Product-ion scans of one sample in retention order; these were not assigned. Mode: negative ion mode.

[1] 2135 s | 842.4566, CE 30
281.2477 | 100; 282.2514 | 60; 96.9583 | 29; 842.4625 | 29; 598.0667 | 26;
281.2184 | 24; 329.8354 | 24; 126.9696 | 20; 140.9311 | 19; 62.9614 | 19;
72.0373 | 17

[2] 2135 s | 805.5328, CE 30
281.2483 | 100; 742.5370 | 11; 282.2514 | 8; 133.1133 | 6; 180.0138 | 6

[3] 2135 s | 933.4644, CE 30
578.2172 | 100; 711.8633 | 50; 797.8151 | 50; 469.1664 | 49; 561.2953 | 48;
431.6787 | 43; 403.7404 | 42; 119.0049 | 41; 172.0434 | 40; 190.9273 | 39;
459.3817 | 39; 352.0980 | 36

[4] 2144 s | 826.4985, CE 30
281.2475 | 100; 742.5338 | 12; 282.2512 | 11; 392.4248 | 7; 452.4769 | 6;
540.6721 | 6; 68.0265 | 5

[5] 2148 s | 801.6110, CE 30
168.0415 | 100; 741.5897 | 84; 78.9576 | 83; 742.5911 | 24; 146.9376 | 11;
492.2960 | 9; 312.8150 | 9; 270.2261 | 8; 60.9832 | 6

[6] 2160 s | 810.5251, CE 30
279.2312 | 100; 283.2639 | 38; 720.1129 | 18; 582.0963 | 17; 529.8319 | 15;
69.9892 | 15; 112.0790 | 14; 225.2673 | 14; 95.8830 | 13

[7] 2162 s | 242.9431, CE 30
146.9596 | 100; 174.9548 | 98; 189.0069 | 23; 130.9821 | 15; 152.9029 | 11;
158.9772 | 10; 118.9647 | 8; 115.9188 | 8; 78.9575 | 4; 192.9087 | 3

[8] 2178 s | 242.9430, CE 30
174.9548 | 100; 146.9596 | 93; 189.0068 | 21; 130.9819 | 13; 152.9029 | 9;
158.9770 | 8; 115.9190 | 7; 118.9645 | 6; 78.9575 | 6; 181.1574 | 4;
175.9588 | 3

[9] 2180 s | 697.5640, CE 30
124.0153 | 100; 697.5647 | 31; 146.9371 | 10; 457.4651 | 9; 571.8612 | 9;
269.8841 | 9; 357.8802 | 9; 315.0856 | 7; 104.9341 | 7; 350.9359 | 7;
158.8192 | 7

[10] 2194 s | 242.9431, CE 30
146.9596 | 100; 174.9548 | 97; 189.0067 | 20; 130.9817 | 12; 158.9769 | 10;
152.9026 | 8; 115.9192 | 8; 118.9649 | 5; 78.9575 | 4; 214.0138 | 3;
76.0579 | 3

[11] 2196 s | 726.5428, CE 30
281.2479 | 100; 282.2510 | 11; 726.5401 | 7; 281.2788 | 5; 146.9366 | 5;
462.3002 | 5; 377.1359 | 3; 444.2874 | 3; 555.9284 | 3; 524.6540 | 3;
522.1659 | 3

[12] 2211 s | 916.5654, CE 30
128.9581 | 100; 281.2472 | 81; 327.1491 | 26; 535.5505 | 24; 283.2634 | 23;
141.9306 | 22; 349.4012 | 22; 464.2849 | 21; 182.0912 | 21

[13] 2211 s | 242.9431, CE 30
146.9597 | 100; 174.9548 | 98; 189.0075 | 20; 152.9027 | 18; 130.9823 | 11;
158.9770 | 7; 118.9645 | 6; 218.0473 | 5; 195.9709 | 4; 62.0738 | 3

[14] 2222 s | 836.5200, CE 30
303.2330 | 100; 752.5585 | 30; 580.0703 | 24; 809.6539 | 21; 94.1155 | 21;
109.0332 | 20; 437.4432 | 19; 107.9066 | 17; 68.0589 | 16

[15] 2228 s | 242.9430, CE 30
174.9547 | 100; 146.9596 | 83; 189.0065 | 22; 130.9818 | 10; 158.9763 | 10;
115.9188 | 8; 152.9037 | 7; 118.9646 | 6; 143.9081 | 6; 134.9977 | 3

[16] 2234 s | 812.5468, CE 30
281.2479 | 100; 283.2637 | 40; 279.2320 | 33; 744.5529 | 22; 282.2506 | 10;
745.5557 | 8; 728.5576 | 6; 284.2661 | 4; 140.0101 | 4; 466.3269 | 3

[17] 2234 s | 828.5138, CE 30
281.2477 | 100; 283.2634 | 34; 744.5503 | 21; 282.2517 | 8; 140.0100 | 5;
745.5555 | 4; 284.2674 | 3; 196.0373 | 3

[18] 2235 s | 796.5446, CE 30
279.2321 | 100; 146.9369 | 18; 728.5530 | 16; 280.2352 | 11; 448.3704 | 9;
323.1931 | 7; 190.9264 | 7; 283.2615 | 7; 399.6577 | 6; 67.9657 | 6

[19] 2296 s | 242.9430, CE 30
174.9547 | 100; 146.9595 | 100; 189.0067 | 24; 130.9816 | 11; 158.9768 | 11;
152.9028 | 11; 115.9191 | 8; 78.9576 | 7; 118.9643 | 6; 154.9258 | 5;
155.0025 | 4; 169.2043 | 4; 103.9189 | 4; 112.8595 | 4

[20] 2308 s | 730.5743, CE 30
281.2479 | 100; 730.5735 | 15; 282.2514 | 15; 466.3282 | 7; 448.3148 | 3

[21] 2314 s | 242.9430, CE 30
174.9548 | 100; 146.9596 | 80; 189.0071 | 19; 130.9819 | 12; 115.9190 | 10;
158.9762 | 6; 118.9648 | 6; 152.9029 | 5; 122.8927 | 4; 110.1408 | 3

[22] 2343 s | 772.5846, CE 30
281.2477 | 100; 311.2950 | 46; 772.5832 | 14; 177.0730 | 7; 282.2512 | 7;
385.8491 | 7; 625.2515 | 7; 557.1924 | 7; 140.0108 | 7; 640.7438 | 7;
203.9143 | 6; 216.9107 | 6; 243.1412 | 6

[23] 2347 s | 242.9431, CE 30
146.9595 | 100; 174.9547 | 95; 189.0073 | 20; 130.9820 | 14; 158.9771 | 13;
152.9032 | 11; 115.9193 | 9; 118.9647 | 5; 78.9574 | 5; 196.8935 | 4;
225.1488 | 4; 65.9899 | 3; 201.1669 | 3

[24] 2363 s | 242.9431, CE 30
146.9597 | 100; 174.9547 | 99; 189.0067 | 18; 130.9819 | 14; 158.9766 | 10;
152.9029 | 8; 115.9190 | 8; 78.9573 | 6; 196.9679 | 4; 118.9647 | 4;
196.1740 | 3

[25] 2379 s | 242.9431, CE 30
174.9547 | 100; 146.9595 | 82; 189.0063 | 21; 130.9819 | 10; 115.9191 | 9;
152.9034 | 6; 118.9645 | 6; 78.9575 | 5; 158.9772 | 4; 175.9569 | 3;
126.9018 | 3; 104.8995 | 3

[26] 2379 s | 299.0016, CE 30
252.9955 | 100; 183.9120 | 72; 271.0057 | 66; 209.0055 | 43; 225.0002 | 40;
187.9403 | 40; 181.8951 | 27; 181.0108 | 18; 136.9083 | 14; 194.8219 | 13;
165.0155 | 13; 253.9949 | 11; 99.9238 | 11; 197.0049 | 10

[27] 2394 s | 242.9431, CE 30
174.9548 | 100; 146.9596 | 97; 189.0065 | 24; 130.9823 | 13; 115.9187 | 12;
158.9764 | 11; 152.9035 | 8; 147.9636 | 5; 78.9575 | 4; 196.8947 | 4;
118.9641 | 4; 110.9942 | 3; 142.0745 | 3; 173.0293 | 3

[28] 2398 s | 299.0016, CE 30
252.9955 | 100; 183.9118 | 69; 271.0068 | 62; 225.0005 | 46; 209.0051 | 43;
181.8962 | 28; 187.9405 | 28; 181.0101 | 25; 197.0055 | 20; 136.9078 | 18;
99.9238 | 17; 115.9193 | 17; 210.9485 | 17; 166.9095 | 15

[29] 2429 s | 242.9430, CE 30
174.9547 | 100; 146.9595 | 87; 189.0065 | 28; 158.9767 | 9; 115.9192 | 9;
130.9821 | 8; 152.9028 | 8; 118.9642 | 5; 152.9570 | 4; 78.9573 | 4;
90.1008 | 3; 89.9872 | 3; 91.9020 | 3

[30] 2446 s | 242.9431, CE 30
174.9548 | 100; 146.9595 | 90; 189.0068 | 24; 130.9821 | 14; 152.9030 | 12;
115.9192 | 9; 158.9767 | 9; 143.9080 | 4; 118.9647 | 4; 78.9577 | 3

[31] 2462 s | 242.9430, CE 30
146.9595 | 100; 174.9548 | 97; 189.0066 | 25; 130.9817 | 16; 115.9190 | 13;
152.9032 | 10; 158.9764 | 9; 78.9576 | 6; 196.9695 | 5; 118.9645 | 4;
159.9791 | 4; 133.9297 | 4; 85.0967 | 3; 160.1720 | 3

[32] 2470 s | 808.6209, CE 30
335.2943 | 100; 490.3269 | 18; 808.6176 | 17; 336.2998 | 15; 556.6733 | 11;
786.0960 | 9; 259.7826 | 9; 134.1334 | 9; 132.1458 | 8; 78.9577 | 8;
96.1069 | 8; 63.0665 | 7

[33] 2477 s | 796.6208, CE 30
323.2941 | 100; 146.9372 | 27; 102.9470 | 17; 190.9275 | 15; 116.1262 | 10

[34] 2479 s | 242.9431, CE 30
174.9548 | 100; 146.9596 | 95; 189.0069 | 17; 130.9819 | 11; 115.9188 | 10;
152.9032 | 9; 118.9644 | 8; 158.9760 | 7; 196.8937 | 5; 122.8917 | 4;
103.9179 | 4; 78.9576 | 4; 201.2314 | 3

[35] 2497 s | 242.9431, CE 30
146.9595 | 100; 174.9548 | 95; 189.0068 | 21; 130.9822 | 11; 158.9765 | 11;
115.9189 | 11; 152.9032 | 8; 118.9648 | 6; 155.0874 | 4; 149.9516 | 4;
167.1572 | 4; 131.9832 | 4; 115.0642 | 4; 56.9138 | 3

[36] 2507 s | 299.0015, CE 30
183.9120 | 100; 252.9958 | 82; 271.0061 | 61; 209.0042 | 46; 225.0003 | 46;
187.9406 | 39; 181.8963 | 34; 181.0104 | 29; 115.9193 | 23; 136.9080 | 23;
99.9241 | 20; 166.9089 | 18; 103.9183 | 17; 231.9306 | 17

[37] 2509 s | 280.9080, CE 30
112.9841 | 100; 128.9582 | 15; 152.9034 | 8; 130.9904 | 7; 61.9869 | 7;
106.1008 | 5

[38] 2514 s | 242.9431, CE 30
174.9549 | 100; 146.9596 | 93; 189.0067 | 20; 130.9822 | 11; 152.9027 | 6;
158.9770 | 6; 115.9193 | 5; 118.9645 | 4; 167.8745 | 4; 180.1890 | 4

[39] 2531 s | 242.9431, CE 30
146.9595 | 100; 174.9547 | 96; 189.0073 | 20; 130.9817 | 12; 158.9771 | 10;
152.9031 | 9; 115.9193 | 7; 196.8931 | 6; 118.9648 | 6; 196.9696 | 5;
175.9574 | 5; 115.0282 | 4; 161.0374 | 4; 103.9178 | 4

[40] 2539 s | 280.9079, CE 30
112.9840 | 100; 128.9581 | 19; 152.9034 | 10; 166.0403 | 7; 119.1126 | 7;
129.9426 | 7; 224.8382 | 6; 193.1277 | 6; 55.0402 | 6

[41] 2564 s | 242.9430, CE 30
146.9596 | 100; 174.9547 | 100; 189.0068 | 24; 152.9028 | 14; 130.9817 | 11;
158.9770 | 9; 115.9193 | 9; 118.9647 | 5; 203.8412 | 5; 182.8039 | 4

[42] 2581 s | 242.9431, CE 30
146.9595 | 100; 174.9548 | 94; 189.0071 | 22; 118.9648 | 10; 130.9823 | 10;
152.9030 | 8; 158.9770 | 8; 78.9577 | 8; 115.9188 | 7; 143.9082 | 5;
106.8698 | 5; 61.9869 | 4

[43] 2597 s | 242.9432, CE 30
174.9548 | 100; 146.9598 | 84; 189.0070 | 16; 130.9823 | 10; 115.9191 | 9;
158.9765 | 8; 118.9648 | 8; 152.9025 | 7; 95.1038 | 5; 103.9183 | 4;
150.9556 | 4

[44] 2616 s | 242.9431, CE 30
146.9595 | 100; 174.9550 | 95; 189.0071 | 21; 130.9821 | 14; 152.9030 | 13;
115.9194 | 11; 118.9648 | 7; 78.9572 | 6; 196.9682 | 6; 158.9761 | 5;
62.9555 | 4

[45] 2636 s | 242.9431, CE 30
174.9548 | 100; 146.9595 | 85; 189.0066 | 20; 115.9191 | 14; 158.9770 | 12;
130.9820 | 10; 152.9031 | 9; 124.8896 | 4; 202.8870 | 4; 156.8273 | 4

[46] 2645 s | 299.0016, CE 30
252.9962 | 100; 183.9118 | 76; 271.0060 | 57; 224.9997 | 55; 209.0054 | 47;
181.0111 | 30; 181.8960 | 28; 187.9399 | 25; 115.9190 | 15; 103.9186 | 15;
165.0149 | 12; 231.9292 | 12; 194.8242 | 11; 210.9466 | 11

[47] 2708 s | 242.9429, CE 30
174.9547 | 100; 146.9597 | 79; 189.0069 | 23; 115.9190 | 12; 152.9025 | 8;
158.9768 | 8; 118.9640 | 6; 175.9565 | 6; 78.9574 | 6; 130.9825 | 5;
61.9869 | 5; 142.1501 | 5; 61.0337 | 4; 65.0684 | 4

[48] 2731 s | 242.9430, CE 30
146.9597 | 100; 174.9547 | 97; 189.0068 | 20; 130.9818 | 13; 115.9190 | 13;
152.9031 | 13; 118.9645 | 7; 204.1833 | 7; 98.9659 | 5

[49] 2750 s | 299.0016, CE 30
252.9959 | 100; 183.9120 | 95; 271.0061 | 70; 225.0000 | 66; 187.9407 | 40;
209.0056 | 39; 181.8962 | 30; 181.0107 | 23; 231.9314 | 18; 165.0156 | 18;
99.9240 | 17; 144.9216 | 15; 197.0057 | 15; 115.9191 | 13

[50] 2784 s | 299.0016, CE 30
252.9955 | 100; 183.9116 | 89; 271.0063 | 82; 225.0005 | 70; 209.0062 | 55;
181.0106 | 31; 187.9402 | 30; 181.8962 | 27; 115.9191 | 24; 99.9242 | 18;
197.0048 | 18; 103.9187 | 16; 61.9870 | 15; 165.0146 | 15

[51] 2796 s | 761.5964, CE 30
423.4880 | 100; 528.7791 | 96; 119.9433 | 88; 63.0921 | 74

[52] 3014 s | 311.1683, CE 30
311.1680 | 100; 174.9542 | 14; 111.0486 | 8; 71.0336 | 7; 88.0757 | 6;
51.9593 | 5

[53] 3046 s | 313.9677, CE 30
91.5749 | 100; 61.9871 | 49; 96.4807 | 45; 90.7659 | 37; 266.3575 | 37;
137.5115 | 36; 130.2136 | 33; 62.6802 | 33; 84.6455 | 31; 66.1868 | 30;
86.1307 | 30; 78.0476 | 30

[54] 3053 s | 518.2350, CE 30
415.2336 | 100; 429.2493 | 76; 385.2573 | 69; 473.2364 | 48; 518.2359 | 30;
416.2332 | 24; 103.9185 | 21; 474.2411 | 21; 473.1693 | 20; 487.1953 | 17;
332.1937 | 17; 163.9241 | 15; 162.9507 | 15; 196.7804 | 14

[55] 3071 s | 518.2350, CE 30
415.2336 | 100; 385.2597 | 65; 429.2454 | 45; 416.2303 | 34; 518.2331 | 32;
430.2503 | 31; 484.2893 | 30; 473.2359 | 28; 251.8345 | 24; 371.8901 | 23

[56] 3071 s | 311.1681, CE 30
311.1678 | 100; 174.9551 | 15; 183.0114 | 9; 103.9181 | 9; 294.0590 | 8;
244.0705 | 7; 262.0578 | 7; 115.9199 | 6

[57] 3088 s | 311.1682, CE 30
311.1678 | 100; 250.7936 | 8; 171.9836 | 7; 200.9990 | 7; 163.9156 | 6;
87.0908 | 6; 61.0184 | 6; 87.8681 | 5

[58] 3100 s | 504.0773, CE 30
430.0791 | 100; 146.9368 | 93; 190.9273 | 49; 345.9817 | 45; 448.0847 | 45;
303.9355 | 26; 431.0762 | 23; 261.8894 | 21; 353.0193 | 20; 388.0293 | 17

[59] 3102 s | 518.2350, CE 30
415.2309 | 100; 429.2457 | 55; 385.2576 | 55; 473.2367 | 37; 430.2549 | 28;
416.2389 | 24; 364.6640 | 24; 331.2586 | 21; 86.0990 | 20; 352.3424 | 20;
55.9661 | 17; 65.0984 | 15

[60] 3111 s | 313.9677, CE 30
61.9868 | 100; 267.0481 | 93; 244.9335 | 73; 223.0584 | 60; 57.0355 | 53;
78.9783 | 51; 103.1111 | 50; 50.0383 | 39

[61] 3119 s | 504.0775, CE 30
430.0752 | 100; 146.9366 | 82; 190.9275 | 51; 448.0861 | 45; 345.9834 | 43;
261.8902 | 35; 303.9378 | 33; 388.0306 | 28; 431.0777 | 24; 353.0181 | 22;
122.0225 | 20; 90.9242 | 19; 184.8368 | 19; 243.8792 | 18

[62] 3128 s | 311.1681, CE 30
311.1677 | 100; 78.0449 | 8; 183.0105 | 8; 118.0144 | 7

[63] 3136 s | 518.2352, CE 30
415.2311 | 100; 385.2581 | 76; 473.2360 | 67; 429.2454 | 65; 518.2328 | 45;
416.2368 | 43; 361.8067 | 25; 192.9906 | 25; 310.7466 | 23; 264.8572 | 22;
308.0767 | 20; 108.0670 | 18; 178.7998 | 18; 58.9716 | 16

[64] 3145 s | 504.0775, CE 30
146.9367 | 100; 430.0759 | 95; 448.0857 | 45; 388.0279 | 45; 190.9273 | 38;
102.9469 | 36; 345.9845 | 32; 484.5473 | 29; 436.9725 | 29; 209.9751 | 25;
431.0750 | 24; 102.9269 | 22

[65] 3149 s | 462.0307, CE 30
388.0289 | 100; 345.9839 | 55; 261.8896 | 41; 303.9372 | 41; 406.0422 | 25;
344.7988 | 24; 393.0766 | 24; 269.8182 | 22; 160.8488 | 22; 152.0936 | 20;
112.9829 | 19; 87.0438 | 19

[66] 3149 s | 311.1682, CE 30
311.1674 | 100; 183.0108 | 12; 174.9547 | 8; 204.9877 | 8; 230.0685 | 6;
240.2507 | 6; 170.8700 | 6; 95.9659 | 6; 55.0627 | 5

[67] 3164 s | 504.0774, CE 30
430.0771 | 100; 146.9368 | 69; 345.9835 | 54; 448.0839 | 52; 190.9273 | 39;
261.8911 | 35; 431.0802 | 35; 388.0300 | 35; 102.9475 | 21; 239.0706 | 19

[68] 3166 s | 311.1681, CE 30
311.1679 | 100; 183.0098 | 8; 61.0342 | 6; 74.0486 | 5

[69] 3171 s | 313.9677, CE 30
267.0487 | 100; 61.9866 | 84; 244.9346 | 65; 226.9229 | 62; 195.0322 | 50;
170.0048 | 44; 162.0094 | 44

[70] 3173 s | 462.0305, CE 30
388.0297 | 100; 406.0409 | 55; 261.8907 | 36; 303.9343 | 32; 376.7283 | 25;
146.8141 | 25; 138.8739 | 25

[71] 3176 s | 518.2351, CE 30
415.2309 | 100; 473.2361 | 66; 518.2355 | 59; 385.2591 | 58; 429.2485 | 41;
416.2377 | 33

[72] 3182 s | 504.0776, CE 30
430.0759 | 100; 146.9371 | 95; 448.0862 | 69; 102.9471 | 47; 345.9825 | 46;
190.9272 | 32; 346.9820 | 31; 388.0305 | 28; 379.6707 | 26; 312.9894 | 25

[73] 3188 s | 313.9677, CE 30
267.0495 | 100; 61.9869 | 83; 282.2690 | 53; 244.9335 | 52; 103.0369 | 44;
123.8765 | 43; 99.9943 | 42

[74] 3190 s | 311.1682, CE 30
311.1683 | 100; 183.0100 | 10; 293.2302 | 7; 78.0686 | 6

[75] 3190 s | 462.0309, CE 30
388.0321 | 100; 261.8897 | 53; 406.0396 | 41; 303.9375 | 37; 345.9834 | 34;
350.7680 | 26; 183.1201 | 24; 245.9796 | 23; 303.8465 | 22; 220.8541 | 18

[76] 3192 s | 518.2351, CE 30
415.2325 | 100; 385.2571 | 69; 473.2357 | 48; 429.2458 | 36; 518.2395 | 26;
386.2588 | 24; 154.8445 | 19; 432.9248 | 19; 394.4293 | 17; 103.9191 | 17;
58.0053 | 17; 75.0726 | 17; 218.1679 | 16

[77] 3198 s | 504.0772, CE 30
430.0773 | 100; 146.9367 | 71; 388.0291 | 66; 448.0861 | 56; 345.9831 | 56;
303.9364 | 33; 310.9706 | 32; 353.0182 | 28; 190.9279 | 25; 346.9838 | 22;
102.9469 | 21; 411.0600 | 20; 233.2481 | 20; 369.0131 | 20

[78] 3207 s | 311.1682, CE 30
311.1678 | 100; 183.0120 | 6; 202.8904 | 6; 99.0388 | 5; 52.0171 | 5;
50.9012 | 5; 69.0145 | 5; 55.9485 | 4

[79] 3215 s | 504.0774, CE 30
430.0778 | 100; 146.9368 | 61; 345.9838 | 40; 448.0889 | 32; 261.8911 | 29;
388.0308 | 25; 102.9472 | 23; 303.9376 | 22; 326.9671 | 19; 190.9276 | 18;
487.7654 | 15; 411.0580 | 14; 404.0289 | 14; 95.9308 | 13

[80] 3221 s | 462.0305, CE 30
388.0307 | 100; 261.8903 | 35; 303.9368 | 35; 345.9830 | 32; 406.0431 | 27;
389.0371 | 21; 355.7397 | 19

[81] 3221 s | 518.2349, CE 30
415.2322 | 100; 385.2586 | 63; 429.2461 | 53; 473.2362 | 34; 416.2420 | 18;
505.2134 | 18; 211.0380 | 17; 438.0255 | 15

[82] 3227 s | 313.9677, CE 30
267.0477 | 100; 61.9865 | 69; 223.0576 | 55; 103.8799 | 44; 252.0548 | 44;
181.8956 | 39; 73.9801 | 35

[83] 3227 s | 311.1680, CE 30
311.1675 | 100; 183.0105 | 9; 103.9190 | 8; 115.9190 | 6; 70.8981 | 5

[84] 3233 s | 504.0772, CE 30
430.0782 | 100; 448.0855 | 93; 146.9369 | 69; 345.9828 | 40; 261.8889 | 38;
388.0289 | 38; 102.9472 | 32; 431.0786 | 26; 353.0153 | 25; 141.9472 | 20;
165.1126 | 20; 196.2192 | 19; 312.9860 | 19; 134.0496 | 18

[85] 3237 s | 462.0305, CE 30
388.0307 | 100; 406.0405 | 36; 261.8901 | 28; 345.9836 | 23; 448.0906 | 17;
128.0925 | 15

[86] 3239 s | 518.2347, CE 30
429.2469 | 100; 415.2322 | 100; 385.2577 | 98; 473.2369 | 60; 416.2360 | 49;
518.2333 | 42; 293.8691 | 32; 440.9013 | 31; 285.1797 | 30; 278.9977 | 29;
176.1853 | 28; 82.8743 | 28; 91.8862 | 26; 75.9976 | 24

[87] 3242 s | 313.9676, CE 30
267.0493 | 100; 61.9868 | 83; 147.1833 | 52; 244.9335 | 52

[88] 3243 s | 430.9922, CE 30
91.5744 | 100; 155.2021 | 40; 230.9852 | 40; 140.4241 | 39; 139.0071 | 36;
74.1540 | 35; 92.4121 | 34; 53.5876 | 29; 54.4863 | 27

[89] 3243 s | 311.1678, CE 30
311.1684 | 100; 183.0104 | 14; 91.5757 | 13; 249.4258 | 7; 58.4172 | 5;
99.2764 | 5; 63.6531 | 5; 210.3203 | 5; 69.5707 | 5; 116.5247 | 4;
149.7928 | 4; 59.1214 | 4

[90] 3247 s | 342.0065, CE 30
146.9371 | 100; 313.0539 | 80; 295.0419 | 74; 251.0534 | 68; 102.9470 | 67;
183.9116 | 65; 223.0578 | 44; 267.0478 | 43; 314.0552 | 42; 103.9186 | 32;
138.9044 | 28; 190.9275 | 27; 181.8955 | 27; 207.0629 | 26

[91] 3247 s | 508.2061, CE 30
419.2214 | 100; 450.2011 | 21; 463.2044 | 19; 146.9368 | 17

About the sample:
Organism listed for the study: Reticulitermes speratus
MS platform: Q Exactive
Run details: organism: Reticulitermes speratus; tissue: Soldier midgut content; isolate: SMC_MT548
Repository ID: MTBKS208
